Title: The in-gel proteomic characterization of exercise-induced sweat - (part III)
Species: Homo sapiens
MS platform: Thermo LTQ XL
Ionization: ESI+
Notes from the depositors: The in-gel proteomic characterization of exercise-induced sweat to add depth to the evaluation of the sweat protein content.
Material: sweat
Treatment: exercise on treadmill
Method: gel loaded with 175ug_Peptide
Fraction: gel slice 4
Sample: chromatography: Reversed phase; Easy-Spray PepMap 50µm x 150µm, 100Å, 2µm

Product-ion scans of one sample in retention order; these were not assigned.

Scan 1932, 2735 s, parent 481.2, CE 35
low abundance [<5%]: 347.7	382.1	387.0	437.1	453.3
less abundant [5-30%]: 164.1	344.1	348.3	366.2	435.1	464.0
abundant [>30%]: 209.1	237.1	463.0

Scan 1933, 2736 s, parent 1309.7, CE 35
low abundance [<5%]: 597.3	807.9	825.4	1275.6
less abundant [5-30%]: 693.5	1121.8	1139.8	1273.6	1274.7	1279.7	1290.8
abundant [>30%]: 710.4	1291.8	1292.8

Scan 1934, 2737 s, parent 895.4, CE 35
less abundant [5-30%]: 580.3	651.4	727.5	780.4	850.5	876.5
abundant [>30%]: 552.3	681.3	750.3	778.4	796.5	849.3	867.4	877.4

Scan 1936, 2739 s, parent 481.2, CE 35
low abundance [<5%]: 386.9	437.2	461.0
less abundant [5-30%]: 164.1	344.2	366.2	445.1	453.2	462.4	464.1
abundant [>30%]: 209.2	237.2	348.2	463.1

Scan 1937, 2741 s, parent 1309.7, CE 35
low abundance [<5%]: 676.5	1279.8
less abundant [5-30%]: 452.2	825.6	1117.4	1121.7	1139.6	1273.6	1274.8	1290.4	1291.1
abundant [>30%]: 710.5	1291.7	1292.6

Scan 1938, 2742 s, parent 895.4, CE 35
less abundant [5-30%]: 580.3	651.4	727.4	766.3	780.6	876.6
abundant [>30%]: 552.3	681.4	750.5	778.3	796.5	849.5	867.5	877.5

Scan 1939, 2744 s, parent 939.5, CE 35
low abundance [<5%]: 452.4	693.6	824.7	902.9
less abundant [5-30%]: 921.1
abundant [>30%]: 710.5	922.5

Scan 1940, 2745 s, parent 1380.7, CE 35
low abundance [<5%]: 469.1	1059.7	1350.8
less abundant [5-30%]: 825.6	922.4	1052.6	1121.6	1196.7	1344.8	1345.7	1361.3
abundant [>30%]: 710.5	1362.8	1363.8

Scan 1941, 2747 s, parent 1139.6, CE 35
low abundance [<5%]: 945.2	1077.3	1104.5	1105.8	1118.2	1120.2
less abundant [5-30%]: 825.5	1094.9	1109.2	1115.8	1120.9	1121.7
abundant [>30%]: 710.5	1122.7

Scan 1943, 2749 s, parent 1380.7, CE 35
less abundant [5-30%]: 675.4	808.4	922.5	1139.6	1196.7	1307.1	1332.8	1345.2	1345.8	1352.8	1362.1
abundant [>30%]: 710.4	1362.8	1363.8

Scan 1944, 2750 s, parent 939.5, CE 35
low abundance [<5%]: 903.0
less abundant [5-30%]: 920.9	922.0	922.7
abundant [>30%]: 710.5

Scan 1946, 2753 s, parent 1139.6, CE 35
less abundant [5-30%]: 800.3	932.6	1025.8	1094.7	1104.5	1109.5	1110.7	1118.2	1124.0	1124.9
abundant [>30%]: 710.5	1120.7	1121.6	1122.7

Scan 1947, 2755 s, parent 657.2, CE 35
less abundant [5-30%]: 204.1	274.1	292.0	366.2	543.0	562.9	611.0	612.9	613.9	621.0	637.1	638.3	640.1
abundant [>30%]: 639.1

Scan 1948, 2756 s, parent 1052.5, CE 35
low abundance [<5%]: 452.2	915.8	922.2	937.8	938.6	1014.5	1017.7	1031.2
less abundant [5-30%]: 1015.9	1018.4	1033.9	1034.8
abundant [>30%]: 710.5	1035.6

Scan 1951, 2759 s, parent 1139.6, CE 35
low abundance [<5%]: 693.4	1025.6	1061.7	1076.8	1085.8	1109.6	1110.8
less abundant [5-30%]: 1095.0	1104.5	1120.8	1121.7	1123.9
abundant [>30%]: 710.5	1122.7

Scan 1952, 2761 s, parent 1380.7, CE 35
low abundance [<5%]: 825.3	1139.6	1171.8	1179.2
less abundant [5-30%]: 1121.8	1196.7	1344.5	1345.7	1346.8	1350.8	1362.2
abundant [>30%]: 710.4	1362.9	1363.9

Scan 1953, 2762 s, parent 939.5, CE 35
less abundant [5-30%]: 920.6	921.3
abundant [>30%]: 710.5	922.5

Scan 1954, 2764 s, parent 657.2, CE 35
less abundant [5-30%]: 204.2	274.1	292.0	542.9	562.9	610.8	612.5	613.4	620.3	621.0	637.0	639.9
abundant [>30%]: 366.2	638.9

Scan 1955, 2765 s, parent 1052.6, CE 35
low abundance [<5%]: 693.5	937.9	1006.0	1008.8	1018.6	1020.0	1032.0
less abundant [5-30%]: 709.9	808.4	825.5	1033.7	1034.7
abundant [>30%]: 710.5	1035.6

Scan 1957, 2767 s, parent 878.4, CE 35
less abundant [5-30%]: 551.3	650.3	664.3	761.4	764.3	779.5	831.7	833.5	841.9	843.5
abundant [>30%]: 765.5	850.6	860.3	861.5

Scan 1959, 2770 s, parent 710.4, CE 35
less abundant [5-30%]: 389.2	596.2	650.7	664.2	665.9	690.3
abundant [>30%]: 452.3	571.3	673.8	675.4	676.5	691.9	692.6	693.4

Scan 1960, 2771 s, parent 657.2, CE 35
less abundant [5-30%]: 204.1	274.2	292.2	520.8	543.3	562.8	597.9	613.0	619.0	621.1	636.7
abundant [>30%]: 366.1	638.6	639.5

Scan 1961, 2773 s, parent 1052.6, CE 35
low abundance [<5%]: 675.4	1007.7	1015.9	1017.3
less abundant [5-30%]: 825.4	937.8	990.6	992.8	1018.5	1031.9	1033.7	1034.5
abundant [>30%]: 710.4	1035.7

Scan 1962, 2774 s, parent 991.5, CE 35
less abundant [5-30%]: 860.5	876.6	877.6	944.9	947.6	954.8	962.9
abundant [>30%]: 728.4	878.5	946.4	963.7	972.7	973.5	974.5

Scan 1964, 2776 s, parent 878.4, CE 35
less abundant [5-30%]: 664.3	761.3	763.7	764.7	779.4	832.8	833.6	842.2	843.4
abundant [>30%]: 765.4	850.4	859.5	860.4	861.4

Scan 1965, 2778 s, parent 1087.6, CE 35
less abundant [5-30%]: 368.2	481.3	582.2	726.9	840.4	941.3	972.4	973.1	1043.4	1066.2	1068.8	1069.7	1070.6
abundant [>30%]: 728.4

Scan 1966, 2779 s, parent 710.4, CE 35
less abundant [5-30%]: 431.2	452.4	596.0	616.8	651.1	674.6	691.2
abundant [>30%]: 571.3	673.8	675.7	676.5	691.9	692.5	693.4

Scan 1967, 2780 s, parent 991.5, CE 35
less abundant [5-30%]: 728.5	854.5	860.6	876.7	877.7	946.6	954.8	956.5	962.8
abundant [>30%]: 878.5	963.7	972.7	973.6	974.6

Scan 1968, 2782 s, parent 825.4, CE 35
less abundant [5-30%]: 688.8	696.9	711.3	761.6	779.0	780.5	788.9	789.9	794.8	805.0	808.5
abundant [>30%]: 710.5	806.6	807.4

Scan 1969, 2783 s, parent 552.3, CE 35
less abundant [5-30%]: 237.0	252.1	291.2	420.2	438.1	457.9	506.2	516.1	523.1	524.3	533.2
abundant [>30%]: 481.2	534.2	535.4

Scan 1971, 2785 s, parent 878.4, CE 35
less abundant [5-30%]: 664.3	761.3	763.7	779.4	831.8	832.7	833.5	842.1	843.3
abundant [>30%]: 765.4	850.4	859.7	860.6	861.5

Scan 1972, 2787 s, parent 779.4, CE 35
less abundant [5-30%]: 480.3	534.4	551.4	647.3	666.4	734.3	735.3	742.7	744.5	751.6	758.7
abundant [>30%]: 664.6	761.2	762.4

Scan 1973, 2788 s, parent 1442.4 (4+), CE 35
less abundant [5-30%]: 1255.6	1256.3	1260.6	1298.0	1333.6	1371.0	1553.3	1554.1	1558.6	1704.2	1729.3
abundant [>30%]: 1297.0	1369.8	1607.2

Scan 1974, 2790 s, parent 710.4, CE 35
less abundant [5-30%]: 431.3	452.1	596.0	615.8	650.5	664.0	665.1	673.9	675.5	676.5	693.6
abundant [>30%]: 571.3	692.0	693.0

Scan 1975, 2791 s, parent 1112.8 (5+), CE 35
less abundant [5-30%]: 1045.8	1221.1	1343.5	1437.6	1438.4
abundant [>30%]: 959.4	1053.3	1094.5	1171.9	1196.1	1201.7	1225.1	1253.4	1281.8

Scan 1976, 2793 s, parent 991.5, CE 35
less abundant [5-30%]: 728.5	777.3	860.5	877.3	946.5	955.3	956.5	962.9	970.8
abundant [>30%]: 878.5	963.6	972.6	973.6	974.6

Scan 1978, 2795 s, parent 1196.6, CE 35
low abundance [<5%]: 452.3	1052.5	1121.6
less abundant [5-30%]: 693.3	825.7	922.6	1131.7	1160.4	1161.7	1166.7	1177.9
abundant [>30%]: 710.5	1178.7	1179.6

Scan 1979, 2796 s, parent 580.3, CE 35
less abundant [5-30%]: 237.1	336.2	348.2	352.2	451.2	463.2	533.7	534.3	535.3	561.4	563.1
abundant [>30%]: 481.2	552.3	562.2

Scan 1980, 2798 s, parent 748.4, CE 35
less abundant [5-30%]: 481.3	534.3	552.4	562.4	634.1	649.4	702.3	711.8	731.3
abundant [>30%]: 580.4	603.3	631.3	720.4	730.2

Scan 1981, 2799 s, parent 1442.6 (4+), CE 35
less abundant [5-30%]: 1163.7	1205.5	1255.8	1260.5	1328.6	1354.9	1424.0	1424.7	1513.1	1553.0	1711.4
abundant [>30%]: 1297.0	1369.7	1607.4

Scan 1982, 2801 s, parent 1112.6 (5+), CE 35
abundant [>30%]: 932.5	958.9	1045.9	1053.9	1094.5	1171.2	1196.9	1201.5	1202.4	1225.1	1253.3	1281.9	1343.8	1438.5

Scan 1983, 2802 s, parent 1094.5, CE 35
less abundant [5-30%]: 651.4	751.5	977.4	979.5	1049.0	1049.7	1075.1
abundant [>30%]: 995.3	1050.7	1065.9	1066.7	1075.8	1076.7	1077.6

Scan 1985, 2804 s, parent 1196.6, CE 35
low abundance [<5%]: 452.1	693.4	808.6	825.6	922.6	1121.6	1131.7	1160.0
less abundant [5-30%]: 1161.6	1166.5	1178.0
abundant [>30%]: 710.4	1178.6	1179.6

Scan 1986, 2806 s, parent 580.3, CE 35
less abundant [5-30%]: 237.1	336.3	348.1	352.1	451.1	493.4	534.1	535.2	544.1	561.4
abundant [>30%]: 463.2	481.2	552.3	562.3

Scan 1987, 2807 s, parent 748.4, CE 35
less abundant [5-30%]: 481.3	534.3	579.9	701.9	702.5	703.5	711.9
abundant [>30%]: 580.5	603.5	631.3	649.3	720.3	729.8	730.5

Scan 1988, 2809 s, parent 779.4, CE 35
less abundant [5-30%]: 437.2	480.2	551.3	665.3	733.1	734.4	743.1	744.4	751.6	759.0
abundant [>30%]: 664.4	666.4	761.2	762.4

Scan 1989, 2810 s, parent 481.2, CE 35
less abundant [5-30%]: 164.1	344.2	348.3	387.0	435.0	437.2	445.0	453.3	462.3	464.1	480.9
abundant [>30%]: 209.1	237.2	463.1

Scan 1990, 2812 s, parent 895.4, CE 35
less abundant [5-30%]: 552.5	580.3	681.5	727.6	748.3	780.3	781.2	849.1
abundant [>30%]: 750.4	778.3	796.4	867.5	876.6	877.4

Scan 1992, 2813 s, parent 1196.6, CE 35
low abundance [<5%]: 597.5	825.6	1052.6	1121.6	1131.7	1162.5
less abundant [5-30%]: 452.2	693.3	1161.6	1166.7	1177.8
abundant [>30%]: 710.4	1178.6	1179.6

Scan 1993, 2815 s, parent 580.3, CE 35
less abundant [5-30%]: 237.2	336.3	348.3	352.2	451.2	463.3	534.3	535.3	544.1	561.5	563.2
abundant [>30%]: 481.2	552.3	562.2

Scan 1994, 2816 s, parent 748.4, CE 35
less abundant [5-30%]: 405.1	534.3	562.2	613.1	633.6	712.1	727.9
abundant [>30%]: 580.3	603.3	631.3	649.3	702.3	720.4	730.3

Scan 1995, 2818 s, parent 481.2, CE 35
less abundant [5-30%]: 164.1	236.6	344.2	366.4	435.2	452.6	453.2	461.0	462.4	464.0
abundant [>30%]: 209.1	237.2	348.2	463.1

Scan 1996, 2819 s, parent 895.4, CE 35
less abundant [5-30%]: 552.2	681.5	727.5	780.6	849.3	858.6	874.8	875.6
abundant [>30%]: 750.4	778.3	796.4	867.5	876.7	877.5

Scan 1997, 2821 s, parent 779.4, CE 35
less abundant [5-30%]: 437.2	480.3	534.3	551.3	647.2	734.6	742.8	744.5	751.4	760.3
abundant [>30%]: 664.6	666.3	761.3	762.4

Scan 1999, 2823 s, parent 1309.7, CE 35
less abundant [5-30%]: 692.7	693.5	709.9	970.5	1139.7	1195.4	1261.7	1273.7	1274.6	1275.7	1291.2
abundant [>30%]: 710.6	1291.8	1292.7

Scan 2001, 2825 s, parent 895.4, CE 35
less abundant [5-30%]: 552.4	580.4	681.4	727.4	748.4	750.3	780.8	849.4	858.9	875.0
abundant [>30%]: 778.3	796.4	867.4	877.2

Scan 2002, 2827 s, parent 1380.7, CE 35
less abundant [5-30%]: 636.2	922.5	1121.7	1196.7	1286.7	1325.4	1333.7	1339.2	1344.5	1345.6	1353.6
abundant [>30%]: 710.5	1362.7	1363.8

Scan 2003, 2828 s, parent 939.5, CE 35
low abundance [<5%]: 693.4	824.9	894.7	919.0
less abundant [5-30%]: 902.4	920.6	921.3	922.5
abundant [>30%]: 710.4

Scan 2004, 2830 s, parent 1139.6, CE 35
low abundance [<5%]: 1092.7
less abundant [5-30%]: 693.4	998.9	1024.8	1025.7	1063.6	1098.7	1102.5	1112.3	1118.4	1120.7	1121.7
abundant [>30%]: 710.5	1122.6

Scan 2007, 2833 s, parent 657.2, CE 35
less abundant [5-30%]: 204.1	274.0	292.2	542.9	562.8	610.7	613.0	618.8	620.9	637.1	640.2
abundant [>30%]: 366.1	638.4	639.1

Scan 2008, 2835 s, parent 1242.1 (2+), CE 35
less abundant [5-30%]: 1004.4	1023.6	1092.7	1169.5	1223.8	1224.6	1333.4	1462.7	1612.9
abundant [>30%]: 871.4	1022.4	1205.6	1391.5	1461.7

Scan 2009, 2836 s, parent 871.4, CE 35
less abundant [5-30%]: 512.4	608.2	697.4	707.5	743.4	756.6	824.7	835.0	850.6	852.1
abundant [>30%]: 626.3	725.4	852.8	853.6

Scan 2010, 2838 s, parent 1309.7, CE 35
less abundant [5-30%]: 693.3	710.0	1139.6	1194.9	1257.5	1265.0	1273.3	1274.2	1274.8	1279.7	1290.6
abundant [>30%]: 710.6	1291.7	1292.7

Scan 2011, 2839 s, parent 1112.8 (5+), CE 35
abundant [>30%]: 837.0	958.8	1046.5	1053.5	1066.5	1094.3	1171.7	1196.3	1225.0	1225.6	1251.4	1258.5	1278.2	1282.2

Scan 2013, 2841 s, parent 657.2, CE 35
less abundant [5-30%]: 274.1	292.0	542.9	562.8	610.7	612.8	620.6	621.3	636.9	638.3	640.1
abundant [>30%]: 204.1	366.1	639.1

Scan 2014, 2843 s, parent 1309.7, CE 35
low abundance [<5%]: 583.1	676.3	1257.0
less abundant [5-30%]: 582.3	922.5	1104.6	1139.7	1268.1	1274.3	1279.1	1291.2	1291.9
abundant [>30%]: 710.3	1292.9

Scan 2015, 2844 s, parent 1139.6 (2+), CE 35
less abundant [5-30%]: 825.3	1077.8	1083.8	1104.4	1105.3	1108.9	1111.0	1117.8	1119.0	1123.5
abundant [>30%]: 710.5	711.6	1121.7	1122.6

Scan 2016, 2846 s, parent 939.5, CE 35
low abundance [<5%]: 893.4
less abundant [5-30%]: 902.5	920.7	921.6	922.7
abundant [>30%]: 710.4

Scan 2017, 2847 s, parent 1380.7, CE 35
less abundant [5-30%]: 675.4	693.4	836.7	957.9	1196.7	1307.3	1345.1	1345.9	1355.7	1358.6	1361.7
abundant [>30%]: 710.5	1362.8	1363.7

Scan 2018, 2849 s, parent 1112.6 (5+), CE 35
abundant [>30%]: 951.5	958.8	959.5	1053.0	1094.5	1171.6	1196.6	1201.2	1225.0	1249.0	1253.4	1281.7	1437.5	1438.3

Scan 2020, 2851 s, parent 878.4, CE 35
less abundant [5-30%]: 551.3	741.4	761.3	763.3	764.3	833.6	842.1	843.6	850.0
abundant [>30%]: 765.4	850.6	859.6	860.5	861.5

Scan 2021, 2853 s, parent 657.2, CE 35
less abundant [5-30%]: 203.9	274.1	292.0	520.9	543.0	563.1	611.0	612.4	620.9	637.1	638.1	640.2
abundant [>30%]: 366.2	639.0

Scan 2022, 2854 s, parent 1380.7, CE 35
low abundance [<5%]: 879.5
less abundant [5-30%]: 452.3	711.5	922.4	1196.6	1197.8	1308.3	1345.0	1345.8	1346.8	1364.6
abundant [>30%]: 710.4	1362.7	1363.8

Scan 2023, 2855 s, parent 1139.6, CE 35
less abundant [5-30%]: 1002.8	1024.7	1098.0	1102.7	1104.4	1107.0	1109.6	1117.9	1119.9	1120.8	1121.5	1123.5
abundant [>30%]: 710.5	1122.5

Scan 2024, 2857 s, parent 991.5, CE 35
less abundant [5-30%]: 728.4	729.5	805.3	860.6	877.8	944.8	972.3
abundant [>30%]: 876.8	878.6	946.4	963.6	972.9	973.6	974.5

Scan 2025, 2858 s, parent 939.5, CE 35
low abundance [<5%]: 825.1	892.9	921.7
less abundant [5-30%]: 902.8	920.2	921.0
abundant [>30%]: 710.5	922.5

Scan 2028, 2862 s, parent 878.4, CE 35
less abundant [5-30%]: 551.2	761.4	763.5	764.5	779.5	833.7	841.8	843.5	849.8	859.4
abundant [>30%]: 765.5	850.6	860.4	861.5

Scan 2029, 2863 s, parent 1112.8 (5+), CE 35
less abundant [5-30%]: 836.9	932.6	1065.7	1277.1	1332.0
abundant [>30%]: 958.8	1052.9	1094.1	1196.1	1201.4	1225.0	1253.3	1281.8	1438.0

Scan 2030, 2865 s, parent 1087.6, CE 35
less abundant [5-30%]: 360.3	463.6	481.3	710.3	727.5	840.3	1001.5	1040.3	1042.9	1050.7	1051.6	1069.9
abundant [>30%]: 728.6	1068.9

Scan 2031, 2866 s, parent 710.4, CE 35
less abundant [5-30%]: 452.2	571.3	595.9	663.7	664.5	665.9	667.0	675.3	690.0
abundant [>30%]: 650.6	674.2	691.6	692.3	693.2

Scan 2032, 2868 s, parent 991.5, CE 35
less abundant [5-30%]: 728.4	860.3	861.5	876.8	877.9	892.9	928.7	945.7	955.1
abundant [>30%]: 878.6	963.5	972.8	973.6	974.6

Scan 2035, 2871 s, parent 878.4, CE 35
less abundant [5-30%]: 551.3	664.2	763.7	779.3	832.6	842.0	843.4	849.7
abundant [>30%]: 765.5	833.6	850.5	859.7	860.6	861.5

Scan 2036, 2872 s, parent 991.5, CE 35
less abundant [5-30%]: 854.7	860.3	876.7	877.7	892.4	926.5	946.5	954.7	970.9
abundant [>30%]: 878.6	963.7	972.4	973.4	974.4

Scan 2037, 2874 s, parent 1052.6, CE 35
less abundant [5-30%]: 825.6	922.6	937.6	989.9	1005.9	1012.4	1013.9	1015.5	1016.4	1030.2	1035.6
abundant [>30%]: 710.5	1033.6	1034.6

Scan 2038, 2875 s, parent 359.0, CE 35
low abundance [<5%]: 212.1	245.1	268.8	313.1	314.2
less abundant [5-30%]: 315.1	318.0	330.3	331.1	339.0	340.3	342.0	359.1
abundant [>30%]: 341.0

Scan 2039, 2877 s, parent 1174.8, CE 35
less abundant [5-30%]: 906.3	1045.7	1134.2
abundant [>30%]: 932.6	1070.5	1077.0	1113.5	1128.3	1135.9	1155.5	1156.4	1157.2	1158.0	1160.2

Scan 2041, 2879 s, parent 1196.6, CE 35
low abundance [<5%]: 451.9	597.3	693.6	922.4	1121.7	1160.6
less abundant [5-30%]: 825.5	1148.6	1161.7	1166.6	1177.8
abundant [>30%]: 710.4	1178.7	1179.7

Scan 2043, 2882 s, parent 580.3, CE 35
less abundant [5-30%]: 237.1	336.3	348.2	451.3	463.2	534.2	535.2	536.0	544.0	563.1
abundant [>30%]: 481.3	552.3	561.6	562.2

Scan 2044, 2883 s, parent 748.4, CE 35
less abundant [5-30%]: 534.3	562.3	633.6	703.7	711.8	712.5
abundant [>30%]: 580.3	603.3	631.3	649.2	702.3	720.3	729.9	730.5

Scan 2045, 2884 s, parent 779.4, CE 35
less abundant [5-30%]: 480.3	665.3	733.1	734.4	742.7	743.4	758.9
abundant [>30%]: 551.3	664.3	666.4	751.3	760.8	761.5	762.4

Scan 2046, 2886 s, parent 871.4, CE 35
less abundant [5-30%]: 512.4	734.9	756.8	824.5	825.2	827.4	832.8	834.6	835.4	850.9
abundant [>30%]: 626.4	725.4	852.4	853.2
